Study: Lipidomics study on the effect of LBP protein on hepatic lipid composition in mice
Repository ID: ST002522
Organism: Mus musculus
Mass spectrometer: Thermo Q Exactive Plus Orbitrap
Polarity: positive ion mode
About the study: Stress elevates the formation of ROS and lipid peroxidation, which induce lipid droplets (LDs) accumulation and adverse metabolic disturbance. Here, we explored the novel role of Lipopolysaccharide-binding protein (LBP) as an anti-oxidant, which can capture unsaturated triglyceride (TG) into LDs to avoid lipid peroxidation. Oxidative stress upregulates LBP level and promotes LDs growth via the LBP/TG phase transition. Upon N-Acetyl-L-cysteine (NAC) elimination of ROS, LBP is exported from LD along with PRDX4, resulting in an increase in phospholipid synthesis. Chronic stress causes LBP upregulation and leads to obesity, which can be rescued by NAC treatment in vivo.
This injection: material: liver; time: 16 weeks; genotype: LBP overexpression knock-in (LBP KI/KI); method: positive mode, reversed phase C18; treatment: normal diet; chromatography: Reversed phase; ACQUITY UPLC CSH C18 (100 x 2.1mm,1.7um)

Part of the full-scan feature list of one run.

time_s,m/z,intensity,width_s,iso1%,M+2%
178,687.206,8.8e4,342,-,-
180,256.265,1.5e6,12,17,-
180,336.327,2.8e5,11,19,-
180,392.292,1.1e5,15,-,-
181,550.389,1.3e6,12,35,6
181,435.184,2.3e5,11,-,-
181,572.371,2.1e5,10,38,-
181,260.238,1.7e5,10,-,-
181,503.171,1.5e5,10,32,-
181,371.103,1.3e5,11,32,-
181,571.159,8.7e4,10,-,-
184,985.627,9.6e4,7,-,-
184,585.274,9.5e4,10,-,-
185,526.291,1.0e6,12,26,6
185,566.279,3.3e5,12,27,-
185,464.316,2.3e5,12,25,-
185,963.646,1.8e5,8,46,-
185,656.250,1.3e5,11,-,-
186,588.261,3.1e5,12,33,-
186,594.279,2.1e5,11,-,-
186,520.283,1.3e5,11,-,-
186,624.259,1.2e5,11,-,-
186,482.359,1.0e5,8,-,-
188,270.317,7.8e5,11,21,-
188,758.573,1.5e5,8,-,-
188,760.587,1.2e5,15,-,-
189,563.554,8.9e5,12,40,11
189,366.233,3.5e5,19,24,-
189,407.260,1.7e5,15,28,-
192,508.343,4.9e5,11,23,-
192,265.254,3.7e5,19,17,-
192,304.262,3.0e5,15,19,-
192,247.243,9.1e4,19,-,-
192,441.255,8.8e4,22,-,-
195,678.475,8.8e4,14,-,-
200,284.296,8.3e5,11,18,-
200,228.197,3.5e5,12,-,-
200,431.386,3.2e5,12,27,-
200,408.310,2.9e5,11,24,-
200,479.172,1.1e5,8,-,-
200,250.179,9.1e4,12,-,-
203,694.469,1.3e5,14,48,-
203,350.256,8.7e4,58,-,-
204,298.312,2.1e5,11,-,-
206,344.263,1.2e5,15,-,-
208,510.395,1.8e5,12,31,-
210,538.390,1.1e6,13,33,6
211,316.003,1.1e5,210,-,-
213,394.219,2.2e5,10,26,-
213,560.371,1.9e5,8,28,-
214,296.972,1.2e5,185,-,-
214,255.945,1.2e5,178,-,-
215,466.332,1.4e5,13,37,-
217,431.386,2.6e5,11,25,-
217,408.310,2.0e5,10,19,-
217,424.284,9.1e4,10,-,-
218,244.192,1.1e5,18,-,-
222,468.348,1.0e5,12,-,-
226,298.312,3.8e5,11,26,-
228,678.475,4.0e5,15,42,-
231,531.452,1.0e5,11,-,-
232,491.460,1.5e5,13,35,-
233,758.574,5.2e5,7,-,-
233,573.903,1.4e5,6,-,-
233,513.845,1.3e5,7,-,-
233,554.872,1.3e5,7,-,-
233,788.615,1.1e5,8,-,-
253,758.574,1.3e5,4,-,-
256,552.405,7.6e5,11,31,7
256,439.428,2.4e5,10,29,-
256,461.410,8.8e4,10,-,-
259,747.538,1.1e5,11,67,-
263,628.198,4.6e5,11,57,39
263,725.525,1.2e5,13,81,-
264,284.296,7.0e5,14,19,-
265,703.512,1.3e5,13,72,-
267,220.936,3.3e5,330,-,-
271,681.498,1.5e5,11,90,-
272,510.358,2.1e5,13,31,-
272,282.906,1.1e5,150,-,-
274,310.312,1.2e6,10,22,-
274,350.894,2.6e5,169,-,-
274,659.485,1.4e5,12,61,-
275,323.933,1.7e5,185,-,-
275,332.294,9.0e4,7,-,-
275,339.905,8.8e4,284,-,-
277,418.882,1.7e5,233,-,-
279,637.472,1.4e5,14,70,-
282,615.459,1.3e5,11,79,-
286,593.445,1.1e5,12,-,-
286,437.261,9.5e4,10,-,-
288,507.369,8.8e4,14,-,-
290,558.440,4.9e5,11,41,8
292,436.344,3.7e5,8,29,-
293,413.268,5.7e5,11,26,-
293,478.391,1.2e5,11,-,-
293,571.432,9.4e4,14,75,-
294,391.286,7.0e5,14,31,-
294,429.242,1.1e5,8,35,-
297,312.327,8.9e5,11,23,-
297,533.384,1.0e5,23,46,-
298,300.273,1.6e5,10,-,-
300,528.428,8.7e4,25,-,-
302,326.343,2.4e5,11,25,-
305,372.295,1.4e5,15,-,-
308,407.388,2.1e5,11,-,-
309,505.394,9.4e4,14,-,-
315,947.506,9.1e4,18,59,-
316,755.564,4.4e5,8,45,16
316,498.291,2.5e5,10,33,-
316,480.280,2.2e5,10,29,-
316,925.525,2.0e5,16,53,-
316,760.520,1.6e5,8,51,-
316,782.502,1.4e5,8,50,-
316,738.537,1.1e5,8,46,-
316,904.698,9.3e4,11,-,-
320,758.573,3.2e5,6,-,-
320,760.587,2.8e5,6,-,-
320,782.576,2.2e5,6,-,-
322,860.671,1.0e5,7,-,-
323,496.378,1.1e5,8,-,-
327,816.645,1.2e5,8,58,-
329,326.343,6.8e5,8,23,-
331,491.460,3.4e5,8,37,-
331,531.452,3.0e5,8,36,-
334,772.619,1.3e5,8,43,-
337,340.359,9.5e4,8,-,-
338,728.592,1.2e5,10,45,-
341,760.588,1.8e5,11,47,-
341,782.573,1.6e5,19,-,-
341,806.573,1.2e5,18,-,-
341,786.604,1.1e5,19,-,-
342,758.573,2.8e5,8,45,-
344,684.566,1.3e5,7,44,-
345,326.343,3.4e5,8,-,-
346,495.491,1.4e5,7,-,-
346,431.181,8.7e4,7,-,-
350,640.538,1.1e5,7,-,-
353,702.217,1.1e6,8,61,52
353,729.228,2.0e5,7,35,-
353,580.436,1.9e5,8,-,-
355,385.275,9.6e5,8,31,-
355,911.485,3.4e5,8,52,-
356,884.548,2.0e6,8,58,19
356,889.503,7.0e5,8,58,19
356,867.521,3.3e5,8,62,19
356,912.577,1.4e5,8,47,-
356,905.470,1.3e5,7,61,-
356,774.568,1.3e5,9,41,-
357,596.513,1.0e5,7,-,-
357,647.453,9.2e4,14,-,-
359,790.563,2.7e5,14,50,-
359,857.761,1.7e5,19,63,-
359,772.553,9.4e4,16,-,-
359,829.730,9.3e4,16,-,-
363,312.327,1.6e5,10,-,-
365,651.388,1.1e5,7,-,-
367,338.343,2.0e6,7,24,-
367,624.451,1.6e5,8,-,-
367,675.680,1.4e5,5,-,-
367,814.563,1.1e5,8,-,-
367,360.325,9.9e4,8,-,-
367,422.296,9.2e4,5,-,-
371,295.958,1.6e5,97,-,-
372,860.548,1.7e5,7,45,-
374,436.344,1.1e5,14,-,-
374,854.544,9.6e4,10,-,-
375,904.836,1.1e5,22,-,-
376,656.513,2.4e5,14,35,-
376,881.761,1.8e5,104,-,-
376,879.746,1.4e5,15,61,-
376,684.546,1.2e5,10,49,-
376,886.563,9.8e4,7,-,-
378,288.923,7.7e5,287,-,-
378,955.574,3.6e5,7,60,-
378,939.600,2.7e5,7,73,-
378,934.645,2.6e5,5,61,-
379,661.469,3.4e5,15,43,-
380,596.226,1.3e5,7,-,-
380,677.443,1.0e5,15,49,-
380,484.475,8.7e4,10,-,-
382,836.548,6.6e5,7,56,20
382,841.503,3.3e5,7,51,-
382,337.275,3.3e5,8,20,-
382,385.275,2.2e5,8,22,-
382,819.522,1.7e5,7,54,-
382,863.485,1.6e5,7,-,-
383,294.880,8.7e4,286,-,-
385,687.485,9.6e4,15,55,-
391,783.597,3.3e5,7,53,-
391,498.291,1.9e5,7,-,-
391,788.552,1.6e5,6,-,-
391,606.480,1.5e5,8,-,-
391,810.533,1.2e5,6,-,-
393,480.280,1.6e5,7,-,-
394,340.359,2.2e5,8,21,-
394,758.573,1.5e5,12,-,-
394,760.588,1.1e5,22,-,-
397,874.790,4.4e5,5,-,-
397,897.735,2.7e5,5,-,-
397,895.719,2.2e5,5,63,-
400,278.894,1.1e5,229,-,-
401,328.305,3.6e5,8,-,-
401,886.563,1.9e5,8,72,-
401,547.522,1.5e5,7,-,-
401,822.568,1.2e5,10,53,-
401,891.518,1.0e5,7,-,-
402,856.517,1.3e5,10,64,-
405,876.805,8.2e5,5,60,28
405,874.789,6.7e5,5,59,-
405,902.820,2.6e5,5,58,-
405,897.734,2.6e5,5,60,-
405,895.718,2.5e5,5,-,-
405,850.789,2.3e5,5,-,-
405,848.774,2.1e5,7,55,-
405,900.804,1.9e5,7,-,-
405,872.773,1.9e5,8,-,-
409,852.558,1.2e5,6,68,-
409,776.582,9.8e4,10,-,-
410,874.548,1.6e5,7,51,-
410,774.568,1.3e5,16,-,-
410,792.579,1.1e5,7,-,-
410,879.504,9.9e4,7,-,-
410,597.492,8.9e4,6,-,-
412,356.911,2.0e5,272,-,-
415,778.542,2.4e5,8,50,-
415,854.558,1.4e5,31,-,-
417,424.899,1.7e5,237,-,-
419,226.953,4.1e5,171,-,-
419,620.496,9.9e4,5,-,-
420,832.517,1.5e5,10,84,-
420,850.548,1.5e5,7,51,-
420,573.491,1.4e5,7,-,-
420,855.504,1.1e5,7,68,-
421,752.527,1.4e5,8,52,-
423,776.236,1.5e6,7,73,59
423,876.805,1.5e6,6,58,26
423,874.790,1.2e6,6,55,-
423,902.820,4.9e5,6,54,-
423,872.774,3.9e5,8,-,-
423,852.805,3.8e5,6,56,-
423,848.774,3.7e5,7,-,-
423,850.789,3.7e5,6,55,-
423,897.734,3.6e5,7,-,-
423,900.805,3.2e5,7,-,-
423,895.719,2.8e5,7,-,-
423,904.835,2.8e5,7,53,-
423,824.774,2.5e5,6,66,-
423,880.836,2.3e5,6,56,-
423,873.734,9.5e4,10,-,-
424,803.247,2.5e5,7,65,51
426,900.564,2.2e5,8,63,-
426,905.520,1.3e5,7,50,-
426,814.564,1.2e5,8,53,-
426,623.507,9.5e4,7,-,-
427,304.896,2.3e5,230,-,-
427,874.549,1.9e5,7,53,-
427,879.504,1.4e5,5,-,-
427,597.492,1.4e5,5,-,-
427,368.390,1.2e5,7,-,-
428,818.595,1.7e5,14,49,-
430,778.542,9.2e5,8,51,23
430,800.524,1.0e5,6,-,-
431,806.559,6.4e5,7,44,-
431,828.558,4.8e5,15,62,47
431,728.527,1.3e5,14,45,-
431,802.541,1.1e5,12,39,-
434,838.564,7.1e5,7,45,16
434,339.291,3.9e5,11,18,-
434,843.519,3.2e5,7,51,-
434,385.275,1.8e5,7,-,-
434,865.501,1.7e5,7,-,-
435,876.565,1.8e5,7,46,-
435,821.536,1.6e5,6,-,-
435,881.519,1.2e5,8,52,-
435,798.569,1.1e5,10,58,-
436,782.501,1.5e5,8,52,-
436,599.507,1.3e5,8,-,-
438,608.469,3.0e5,7,36,-
439,876.805,5.9e5,7,62,-
439,874.790,5.0e5,4,61,-
439,878.574,4.2e5,7,54,23
439,848.774,1.7e5,7,-,-
439,872.775,1.5e5,11,-,-
441,1372.801,5.9e5,7,78,34
441,830.558,3.2e5,7,43,-
441,897.735,2.4e5,6,-,-
441,902.820,2.2e5,7,-,-
441,442.356,1.9e5,6,-,-
441,786.511,1.8e5,7,57,-
441,904.835,1.7e5,8,49,-
441,705.879,9.2e4,7,-,-
442,1394.784,4.2e5,7,72,36
442,728.527,2.1e5,8,49,-
442,719.878,1.8e5,8,87,-
442,854.558,1.5e5,7,67,-
442,1389.828,1.5e5,6,-,-
442,441.300,1.3e5,109,-,-
443,826.540,3.2e5,8,57,44
445,372.884,9.1e4,155,-,-
446,429.375,1.2e5,7,-,-
447,736.495,3.5e5,7,42,-
447,573.491,9.6e4,11,-,-
447,850.549,9.5e4,5,-,-
449,556.532,1.6e5,5,-,-
450,754.542,1.7e6,7,45,13
450,800.523,4.3e5,7,39,-
450,776.524,2.0e5,8,44,-
450,1153.726,2.0e5,7,62,-
450,772.553,1.2e5,7,-,-
450,833.576,9.2e4,8,-,-
450,868.511,8.6e4,6,-,-
451,874.789,3.9e5,6,-,-
453,675.547,3.9e5,8,44,-
453,611.368,3.6e5,7,39,-
453,712.490,3.4e5,8,50,-
453,788.548,3.2e5,7,-,-
453,698.473,2.8e5,7,54,-
453,656.428,2.4e5,6,-,-
453,633.351,1.6e5,6,-,-
453,793.502,1.5e5,7,-,-
454,900.564,1.8e6,7,55,17
454,905.519,1.1e6,7,53,15
454,802.539,7.7e5,7,53,-
454,927.501,4.2e5,7,51,-
454,599.507,2.0e5,8,-,-
454,928.594,1.7e5,5,-,-
454,921.486,1.7e5,5,-,-
454,870.527,1.7e5,7,-,-
454,590.484,1.3e5,7,-,-
456,623.507,9.6e5,7,41,12
456,883.537,5.1e5,7,50,-
456,462.149,2.1e5,10,36,-
456,831.561,1.2e5,5,-,-
456,836.527,1.1e5,5,-,-
456,272.946,1.0e5,187,-,-
457,876.556,7.3e5,7,55,-
457,670.246,2.9e5,5,54,-
457,368.354,1.6e5,5,-,-
457,419.317,1.5e5,202,-,-
457,380.333,1.5e5,7,-,-
457,944.544,1.4e5,5,-,-
458,894.527,5.5e5,7,53,20
458,842.514,3.4e5,5,54,-
458,766.542,2.1e5,7,-,-
458,201.136,2.0e5,7,-,-
458,888.510,1.5e5,5,-,-
458,956.500,1.2e5,5,-,-
458,201.142,1.1e5,6,-,-
458,201.387,1.0e5,7,-,-
460,876.804,1.6e6,6,53,25
460,874.789,1.3e6,6,65,-
460,902.820,4.7e5,10,58,-
460,850.789,3.5e5,7,-,-
460,824.774,3.0e5,6,-,-
460,904.835,2.8e5,7,-,-
460,897.733,2.5e5,8,49,-
460,895.719,2.3e5,8,-,-
460,760.586,1.7e5,11,-,-
460,600.523,1.6e5,338,-,-
460,577.521,1.1e5,15,-,-
461,762.510,3.0e5,8,-,-
461,926.580,2.2e5,8,61,-
461,790.563,2.0e5,6,44,-
461,337.275,1.8e5,12,-,-
461,795.519,1.6e5,6,-,-
461,931.536,1.3e5,6,-,-
461,649.523,1.3e5,6,-,-
464,701.563,6.4e5,7,38,-
464,846.465,2.8e5,10,64,-
464,868.446,2.4e5,10,51,-
464,534.488,1.7e5,6,-,-
464,942.450,1.4e5,7,61,-
464,723.545,1.3e5,6,-,-
465,830.499,2.0e6,10,51,16
465,852.480,9.1e5,8,52,16
465,704.526,8.6e5,7,41,-
465,874.462,3.3e5,10,60,-
465,884.418,1.1e5,8,-,-
465,862.437,1.1e5,6,-,-
465,726.508,1.0e5,6,-,-
465,202.126,8.7e4,7,-,-
468,874.789,1.9e6,4,64,-
468,902.821,6.8e5,7,58,-
468,848.774,6.1e5,11,-,-
468,850.789,5.8e5,7,44,-
468,900.804,5.4e5,6,-,-
468,852.804,5.2e5,6,52,-
468,824.773,4.3e5,6,54,-
468,736.495,3.8e5,7,50,-
468,549.490,3.3e5,7,-,-
468,897.733,2.3e5,19,-,-
468,776.583,1.6e5,10,35,-
470,776.524,7.3e5,7,51,-
470,856.514,2.3e5,10,-,-
471,834.532,8.8e5,11,-,-
471,232.117,1.1e5,117,-,-
472,889.627,3.9e5,7,-,-
472,768.556,3.0e5,7,52,-
472,1039.477,1.5e5,7,90,-
